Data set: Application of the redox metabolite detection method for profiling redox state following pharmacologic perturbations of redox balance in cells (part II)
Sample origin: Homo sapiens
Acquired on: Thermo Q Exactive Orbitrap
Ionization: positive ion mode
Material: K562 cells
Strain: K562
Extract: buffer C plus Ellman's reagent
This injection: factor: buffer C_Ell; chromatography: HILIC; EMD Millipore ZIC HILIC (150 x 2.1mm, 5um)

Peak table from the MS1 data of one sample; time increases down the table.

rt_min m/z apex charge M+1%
3.06 745.592 4.6e5 - -
3.06 190.050 4.4e5 - -
3.06 809.586 4.0e5 - -
3.06 124.052 3.7e5 - -
3.06 228.195 2.8e5 - -
3.06 331.001 2.7e5 - -
3.06 785.587 2.6e5 - -
3.06 436.341 2.4e5 - -
3.06 428.275 2.3e5 - -
3.06 832.583 2.3e5 - -
3.06 84.619 2.1e5 - -
3.06 785.651 2.0e5 - -
3.06 736.574 1.7e5 - -
3.06 161.096 1.7e5 - -
3.06 760.638 1.6e5 - -
3.06 399.249 1.4e5 - -
3.06 244.190 1.4e5 - -
3.06 145.170 9.5e4 - -
3.06 211.200 7.9e4 - -
3.06 87.735 5.8e4 - -
3.10 339.263 8.4e5 1 21
3.10 263.095 7.2e5 1 9
3.10 338.341 7.0e5 - -
3.10 719.576 3.4e5 - -
3.10 431.383 3.3e5 - -
3.10 814.685 3.2e5 - -
3.10 170.092 3.0e5 - -
3.10 156.065 2.8e5 - -
3.10 773.622 2.8e5 - -
3.10 770.603 2.5e5 1 53
3.10 330.165 2.3e5 - -
3.10 464.373 1.9e5 - -
3.10 285.200 1.9e5 - -
3.10 412.153 1.8e5 - -
3.10 690.541 1.7e5 - -
3.10 766.571 1.7e5 - -
3.10 247.107 1.6e5 - -
3.10 184.073 1.6e5 - -
3.10 194.117 1.6e5 - -
3.10 372.065 1.6e5 - -
